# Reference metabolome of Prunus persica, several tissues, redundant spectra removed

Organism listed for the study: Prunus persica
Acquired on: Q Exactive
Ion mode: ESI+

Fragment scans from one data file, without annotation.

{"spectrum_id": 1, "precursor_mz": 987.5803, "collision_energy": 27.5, "m_z": [629.273, 92.091], "rel_int": [999, 48]}

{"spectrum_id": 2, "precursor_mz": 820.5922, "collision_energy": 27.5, "m_z": [95.086, 586.752, 691.013, 81.070, 92.089, 366.727, 761.710, 329.838, 79.055, 335.255, 103.078, 107.066, 62.070], "rel_int": [999, 854, 803, 795, 776, 727, 723, 716, 710, 686, 680, 608, 526]}

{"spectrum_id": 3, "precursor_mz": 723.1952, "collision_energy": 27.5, "m_z": [381.079], "rel_int": [999]}

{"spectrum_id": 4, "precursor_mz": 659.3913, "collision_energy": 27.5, "m_z": [659.391, 67.055, 184.073, 81.070, 93.070, 92.089, 107.086, 91.055, 125.000, 109.102, 79.055, 83.050, 95.086, 395.885, 111.106, 58.936], "rel_int": [999, 30, 27, 26, 24, 23, 21, 20, 18, 17, 16, 16, 16, 16, 15, 14]}

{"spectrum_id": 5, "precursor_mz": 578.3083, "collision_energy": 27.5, "m_z": [578.307, 92.090, 93.070, 95.086, 107.086, 81.070, 528.839, 168.952, 166.814, 232.829, 353.072, 83.079, 55.055], "rel_int": [999, 25, 23, 19, 17, 16, 16, 15, 14, 14, 13, 12, 10]}

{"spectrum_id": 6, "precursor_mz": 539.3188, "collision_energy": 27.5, "m_z": [539.319, 92.091, 188.925, 67.055, 93.070, 81.070, 119.086, 203.053, 105.070, 69.071, 79.055, 121.101, 214.936, 421.703], "rel_int": [999, 19, 15, 14, 14, 13, 13, 11, 10, 9, 9, 9, 9, 9]}

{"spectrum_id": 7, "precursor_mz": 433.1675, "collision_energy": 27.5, "m_z": [433.167, 271.115, 151.039, 125.060, 401.141], "rel_int": [999, 91, 15, 6, 6]}

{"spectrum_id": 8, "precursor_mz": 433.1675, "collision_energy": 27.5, "m_z": [433.167, 271.115, 151.039, 401.141], "rel_int": [999, 72, 13, 5]}

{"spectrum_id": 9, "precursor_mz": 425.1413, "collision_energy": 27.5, "m_z": [425.141, 81.070, 93.070, 92.090, 107.086, 135.117, 95.086, 121.101, 95.050, 67.055, 69.070, 105.034, 109.102, 119.085, 150.135, 158.080, 177.128, 227.201], "rel_int": [999, 19, 18, 16, 15, 9, 8, 8, 7, 6, 6, 6, 5, 5, 5, 5, 5, 5]}

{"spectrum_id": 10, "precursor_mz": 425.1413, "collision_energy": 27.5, "m_z": [425.141, 92.093, 92.088, 81.070], "rel_int": [999, 7, 6, 5]}

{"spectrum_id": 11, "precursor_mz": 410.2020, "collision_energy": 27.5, "m_z": [86.097, 132.102], "rel_int": [999, 414]}

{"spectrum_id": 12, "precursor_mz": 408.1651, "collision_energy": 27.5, "m_z": [91.055], "rel_int": [999]}

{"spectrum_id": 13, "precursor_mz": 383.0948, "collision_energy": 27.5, "m_z": [383.094, 92.092, 94.930, 92.087, 122.910], "rel_int": [999, 20, 17, 13, 12]}

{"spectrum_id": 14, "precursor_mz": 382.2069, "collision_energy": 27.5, "m_z": [86.097, 132.102], "rel_int": [999, 410]}

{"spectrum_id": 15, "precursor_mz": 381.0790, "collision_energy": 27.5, "m_z": [381.078, 92.092, 104.072, 66.893, 52.953], "rel_int": [999, 26, 16, 14, 12]}

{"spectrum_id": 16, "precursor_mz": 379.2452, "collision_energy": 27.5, "m_z": [379.245, 116.986, 93.070, 292.984, 81.070, 105.070, 67.055, 95.086, 98.976, 109.101, 162.167, 92.089, 307.849], "rel_int": [999, 34, 28, 27, 25, 25, 21, 20, 19, 19, 18, 17, 15]}

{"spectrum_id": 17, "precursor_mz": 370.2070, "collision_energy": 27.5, "m_z": [86.097, 132.102, 69.071], "rel_int": [999, 368, 73]}

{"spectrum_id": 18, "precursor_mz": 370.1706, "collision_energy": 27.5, "m_z": [86.097, 132.102, 69.071], "rel_int": [999, 390, 32]}

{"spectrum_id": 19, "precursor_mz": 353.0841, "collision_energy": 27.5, "m_z": [353.084, 92.091, 121.047, 67.100, 71.023], "rel_int": [999, 22, 15, 13, 13]}

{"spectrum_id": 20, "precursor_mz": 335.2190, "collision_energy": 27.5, "m_z": [335.219, 92.089, 81.071, 118.967, 95.086, 107.086, 133.101, 93.070, 67.055, 59.931, 119.086, 185.070], "rel_int": [999, 34, 19, 18, 14, 14, 13, 12, 11, 9, 9, 9]}

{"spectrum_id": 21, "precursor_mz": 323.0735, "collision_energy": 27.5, "m_z": [323.073, 92.090, 154.928, 60.937], "rel_int": [999, 65, 29, 26]}

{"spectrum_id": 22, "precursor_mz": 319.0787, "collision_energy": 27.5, "m_z": [319.074, 136.061, 92.090, 223.064], "rel_int": [999, 90, 81, 78]}

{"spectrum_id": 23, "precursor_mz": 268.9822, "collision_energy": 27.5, "m_z": [268.982, 136.940, 147.034, 214.196, 116.855], "rel_int": [999, 34, 22, 22, 19]}

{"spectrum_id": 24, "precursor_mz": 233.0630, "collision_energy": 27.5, "m_z": [233.063, 133.034, 119.019, 152.071, 191.039, 92.088, 85.028, 112.955, 87.044, 59.017, 67.920], "rel_int": [999, 30, 26, 19, 18, 17, 16, 15, 13, 12, 11]}

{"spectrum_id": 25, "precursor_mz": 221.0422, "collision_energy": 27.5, "m_z": [221.042, 92.089, 200.060, 143.966], "rel_int": [999, 801, 223, 217]}

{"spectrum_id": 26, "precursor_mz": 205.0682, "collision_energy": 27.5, "m_z": [205.068, 92.090, 175.026, 52.988], "rel_int": [999, 27, 15, 10]}

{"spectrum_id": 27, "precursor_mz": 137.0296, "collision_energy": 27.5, "m_z": [119.019, 137.029, 101.009], "rel_int": [999, 692, 87]}

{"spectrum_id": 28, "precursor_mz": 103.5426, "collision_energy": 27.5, "m_z": [80.035, 100.025, 71.030, 81.033, 82.014, 89.040, 102.022, 101.025, 72.028, 90.038, 84.012], "rel_int": [999, 897, 260, 216, 191, 181, 154, 141, 38, 35, 32]}
